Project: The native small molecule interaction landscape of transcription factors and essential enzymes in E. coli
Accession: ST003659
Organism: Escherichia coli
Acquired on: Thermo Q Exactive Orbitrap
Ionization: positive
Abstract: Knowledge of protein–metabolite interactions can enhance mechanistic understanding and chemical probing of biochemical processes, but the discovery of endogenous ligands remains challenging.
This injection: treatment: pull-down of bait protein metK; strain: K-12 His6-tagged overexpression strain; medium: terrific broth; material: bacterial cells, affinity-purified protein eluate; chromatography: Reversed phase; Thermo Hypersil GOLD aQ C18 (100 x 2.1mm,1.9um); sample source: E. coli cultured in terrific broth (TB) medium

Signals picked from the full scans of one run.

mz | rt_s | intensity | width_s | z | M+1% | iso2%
372.284 | 210 | 8.8e4 | 12 | - | - | -
118.156 | 215 | 2.1e5 | 10 | - | - | -
265.361 | 215 | 1.5e5 | 18 | - | - | -
265.137 | 218 | 8.0e4 | 9 | - | - | -
199.216 | 222 | 4.1e5 | 43 | - | - | -
235.332 | 222 | 1.1e5 | 20 | - | - | -
252.119 | 223 | 8.4e4 | 8 | - | - | -
170.177 | 229 | 2.4e5 | 24 | - | - | -
118.088 | 229 | 2.2e5 | 28 | - | - | -
265.366 | 233 | 9.4e4 | 12 | - | - | -
118.157 | 234 | 2.2e5 | 9 | - | - | -
265.361 | 237 | 1.5e5 | 8 | - | - | -
267.254 | 238 | 1.7e6 | 418 | - | - | -
480.298 | 245 | 1.1e5 | 80 | - | - | -
220.246 | 246 | 7.9e4 | 70 | - | - | -
128.953 | 247 | 9.5e5 | 63 | - | - | -
118.156 | 247 | 2.4e5 | 22 | - | - | -
118.087 | 251 | 2.3e5 | 8 | - | - | -
235.139 | 251 | 1.2e5 | 15 | - | - | -
235.333 | 256 | 1.3e5 | 36 | - | - | -
203.242 | 256 | 1.0e5 | 14 | - | - | -
469.147 | 257 | 1.4e5 | 93 | - | - | -
235.334 | 266 | 1.2e5 | 17 | - | - | -
118.089 | 269 | 1.9e5 | 10 | - | - | -
235.143 | 270 | 1.2e5 | 63 | - | - | -
265.365 | 271 | 1.3e5 | 9 | - | - | -
297.211 | 277 | 7.6e5 | 94 | - | - | -
403.176 | 277 | 3.3e5 | 110 | - | - | -
124.109 | 277 | 3.2e5 | 42 | - | - | -
178.158 | 278 | 2.3e5 | 15 | - | - | -
164.143 | 278 | 1.3e5 | 28 | - | - | -
118.156 | 280 | 2.3e5 | 28 | - | - | -
363.183 | 283 | 2.7e5 | 106 | - | - | -
369.313 | 283 | 1.5e5 | 9 | - | - | -
118.088 | 285 | 2.5e5 | 11 | - | - | -
235.140 | 285 | 1.3e5 | 32 | - | - | -
203.243 | 291 | 9.5e4 | 29 | - | - | -
298.215 | 301 | 1.2e5 | 6 | - | - | -
265.132 | 303 | 1.6e5 | 33 | - | - | -
265.365 | 305 | 1.4e5 | 6 | - | - | -
118.088 | 308 | 2.5e5 | 39 | - | - | -
118.157 | 311 | 2.5e5 | 24 | - | - | -
118.158 | 315 | 1.9e5 | 17 | - | - | -
324.169 | 317 | 9.0e4 | 13 | - | - | -
300.264 | 319 | 1.3e5 | 18 | - | - | -
183.148 | 319 | 1.2e5 | 9 | - | - | -
265.362 | 326 | 1.5e5 | 93 | - | - | -
235.334 | 327 | 1.6e5 | 28 | - | - | -
118.157 | 329 | 2.8e5 | 14 | - | - | -
397.136 | 331 | 1.2e5 | 30 | - | - | -
235.139 | 331 | 1.1e5 | 23 | - | - | -
383.329 | 332 | 2.2e5 | 5 | - | - | -
536.234 | 332 | 1.1e5 | 54 | - | - | -
265.135 | 334 | 1.4e5 | 39 | - | - | -
365.147 | 338 | 1.4e5 | 24 | - | - | -
116.143 | 339 | 6.4e6 | 9 | 1 | 8 | -
279.263 | 339 | 1.5e5 | 16 | - | - | -
265.365 | 340 | 1.2e5 | 9 | - | - | -
235.335 | 340 | 1.1e5 | 8 | - | - | -
124.109 | 343 | 2.7e5 | 41 | - | - | -
186.109 | 344 | 2.0e5 | 39 | - | - | -
141.107 | 345 | 2.2e5 | 43 | - | - | -
235.331 | 345 | 1.3e5 | 9 | - | - | -
403.176 | 346 | 2.1e5 | 23 | - | - | -
298.215 | 346 | 9.7e4 | 30 | - | - | -
180.096 | 348 | 3.9e5 | 44 | - | - | -
178.158 | 348 | 2.4e5 | 34 | - | - | -
480.298 | 348 | 1.3e5 | 34 | - | - | -
235.142 | 349 | 1.5e5 | 38 | - | - | -
146.153 | 349 | 1.2e5 | 6 | - | - | -
469.147 | 350 | 9.9e4 | 22 | - | - | -
168.945 | 350 | 7.8e4 | 32 | - | - | -
363.183 | 351 | 2.8e5 | 37 | - | - | -
265.361 | 353 | 1.5e5 | 14 | - | - | -
128.953 | 355 | 6.1e5 | 33 | - | - | -
286.060 | 355 | 1.7e5 | 27 | - | - | -
246.068 | 357 | 2.5e5 | 32 | - | - | -
265.136 | 359 | 1.3e5 | 15 | - | - | -
118.089 | 360 | 3.2e5 | 17 | - | - | -
268.256 | 360 | 2.2e5 | 349 | - | - | -
118.155 | 363 | 2.2e5 | 6 | - | - | -
287.232 | 363 | 9.6e4 | 6 | - | - | -
203.247 | 365 | 2.7e5 | 29 | - | - | -
203.242 | 365 | 1.0e5 | 11 | - | - | -
242.284 | 367 | 8.4e4 | 18 | - | - | -
235.139 | 369 | 1.3e5 | 10 | - | - | -
386.373 | 372 | 9.4e4 | 14 | - | - | -
324.169 | 374 | 1.0e5 | 14 | - | - | -
397.345 | 376 | 1.5e5 | 6 | - | - | -
265.360 | 377 | 1.2e5 | 16 | - | - | -
152.070 | 378 | 8.9e4 | 13 | - | - | -
265.132 | 379 | 1.5e5 | 82 | - | - | -
209.201 | 379 | 1.5e5 | 16 | - | - | -
123.091 | 381 | 1.1e5 | 109 | - | - | -
235.330 | 382 | 1.3e5 | 25 | - | - | -
364.148 | 389 | 3.1e5 | 54 | - | - | -
203.243 | 392 | 1.0e5 | 10 | - | - | -
118.156 | 393 | 4.5e5 | 7 | - | - | -
366.149 | 393 | 2.4e5 | 72 | - | - | -
118.086 | 393 | 1.7e5 | 10 | - | - | -
363.147 | 394 | 2.0e5 | 46 | - | - | -
265.365 | 394 | 1.4e5 | 26 | - | - | -
369.150 | 395 | 2.2e5 | 59 | - | - | -
118.088 | 397 | 4.2e5 | 16 | - | - | -
361.149 | 397 | 2.9e5 | 72 | - | - | -
235.142 | 397 | 2.5e5 | 44 | - | - | -
152.070 | 397 | 8.2e4 | 9 | - | - | -
425.376 | 398 | 7.9e5 | 6 | - | - | -
1067.353 | 399 | 1.6e5 | 404 | - | - | -
267.246 | 399 | 1.2e5 | 21 | - | - | -
483.382 | 399 | 9.2e4 | 22 | - | - | -
218.189 | 399 | 9.2e4 | 32 | - | - | -
458.338 | 400 | 4.6e5 | 5 | - | - | -
474.333 | 400 | 2.2e5 | 5 | - | - | -
265.361 | 403 | 1.3e5 | 16 | - | - | -
155.154 | 404 | 1.3e5 | 72 | - | - | -
425.376 | 405 | 2.9e6 | 6 | 1 | 25 | -
441.371 | 405 | 5.1e5 | 6 | - | - | -
321.183 | 408 | 2.0e6 | 93 | 1 | 17 | -
118.157 | 408 | 5.5e5 | 15 | - | - | -
367.148 | 408 | 5.1e5 | 63 | - | - | -
235.334 | 408 | 3.2e5 | 33 | - | - | -
297.211 | 408 | 2.4e5 | 51 | - | - | -
319.190 | 408 | 2.3e5 | 63 | - | - | -
293.243 | 408 | 1.4e5 | 40 | - | - | -
1067.416 | 408 | 8.9e4 | 258 | - | - | -
365.147 | 409 | 3.5e5 | 68 | - | - | -
123.091 | 409 | 1.2e5 | 20 | - | - | -
534.354 | 410 | 2.1e5 | 5 | - | - | -
550.268 | 410 | 1.3e5 | 6 | - | - | -
651.388 | 410 | 1.2e5 | 7 | - | - | -
116.143 | 413 | 2.6e6 | 48 | 1 | 9 | -
118.089 | 413 | 5.1e5 | 12 | - | - | -
578.380 | 414 | 3.0e5 | 7 | - | - | -
141.107 | 414 | 1.8e5 | 28 | - | - | -
363.131 | 414 | 8.2e4 | 22 | - | - | -
292.180 | 414 | 8.1e4 | 20 | - | - | -
365.133 | 415 | 1.4e5 | 43 | - | - | -
118.156 | 417 | 4.6e5 | 17 | - | - | -
533.397 | 418 | 8.5e4 | 7 | - | - | -
319.167 | 419 | 2.3e5 | 87 | - | - | -
265.362 | 420 | 1.4e5 | 27 | - | - | -
362.133 | 421 | 1.0e5 | 35 | - | - | -
152.070 | 421 | 9.1e4 | 16 | - | - | -
381.127 | 423 | 1.1e5 | 18 | - | - | -
403.109 | 425 | 1.1e5 | 51 | - | - | -
118.157 | 426 | 6.1e5 | 6 | - | - | -
258.216 | 428 | 1.1e5 | 56 | - | - | -
329.246 | 428 | 9.3e4 | 17 | - | - | -
343.295 | 429 | 1.3e6 | 6 | - | - | -
460.410 | 429 | 7.4e5 | 6 | - | - | -
118.088 | 430 | 6.0e5 | 8 | - | - | -
444.415 | 430 | 4.2e5 | 6 | - | - | -
513.407 | 431 | 1.3e5 | 8 | - | - | -
186.110 | 431 | 1.1e5 | 14 | - | - | -
468.331 | 434 | 1.5e5 | 19 | - | - | -
192.174 | 434 | 1.2e5 | 57 | - | - | -
118.020 | 434 | 8.9e4 | 32 | - | - | -
501.408 | 435 | 7.6e6 | 7 | 1 | 31 | 7
517.402 | 435 | 1.9e6 | 6 | 1 | 42 | -
533.397 | 435 | 8.8e5 | 7 | 1 | 28 | -
390.264 | 435 | 4.3e5 | 5 | - | - | -
475.614 | 435 | 1.4e5 | 6 | - | - | -
152.070 | 435 | 1.3e5 | 7 | - | - | -
469.403 | 436 | 2.1e8 | 6 | 1 | 27 | 3
485.397 | 436 | 4.8e7 | 6 | 1 | 28 | 3
501.392 | 436 | 1.8e7 | 6 | 1 | 26 | 4
523.374 | 436 | 5.1e5 | 8 | 1 | 27 | -
441.370 | 436 | 3.6e5 | 5 | - | - | -
406.259 | 436 | 2.1e5 | 5 | - | - | -
507.379 | 436 | 1.9e5 | 5 | - | - | -
457.367 | 436 | 1.9e5 | 7 | - | - | -
574.263 | 437 | 3.8e5 | 5 | - | - | -
353.207 | 437 | 1.6e5 | 73 | - | - | -
488.300 | 440 | 3.1e6 | 5 | 1 | 32 | -
409.161 | 440 | 9.3e5 | 5 | - | - | -
526.277 | 440 | 8.9e5 | 5 | - | - | -
504.294 | 440 | 6.3e5 | 4 | - | - | -
460.268 | 440 | 4.5e5 | 5 | - | - | -
798.510 | 440 | 1.3e5 | 10 | - | - | -
525.429 | 441 | 1.2e6 | 5 | - | - | -
541.423 | 441 | 4.1e5 | 5 | - | - | -
754.484 | 441 | 1.5e5 | 8 | - | - | -
527.424 | 441 | 1.4e5 | 10 | - | - | -
249.253 | 441 | 1.0e5 | 14 | - | - | -
118.088 | 442 | 7.2e5 | 10 | - | - | -
660.466 | 442 | 1.1e5 | 5 | - | - | -
515.423 | 443 | 1.4e7 | 7 | 1 | 34 | 4
531.418 | 443 | 3.4e6 | 7 | 1 | 38 | -
547.413 | 443 | 2.0e6 | 7 | 1 | 31 | -
688.497 | 443 | 2.2e5 | 6 | - | - | -
569.394 | 443 | 2.1e5 | 8 | - | - | -
483.418 | 444 | 2.7e5 | 6 | - | - | -
118.153 | 444 | 1.4e5 | 27 | - | - | -
513.428 | 446 | 6.6e5 | 5 | - | - | -
118.156 | 446 | 6.4e5 | 13 | - | - | -
164.143 | 447 | 1.1e5 | 10 | - | - | -
118.088 | 449 | 7.0e5 | 8 | - | - | -
232.087 | 449 | 1.6e5 | 29 | - | - | -
265.133 | 449 | 1.1e5 | 23 | - | - | -
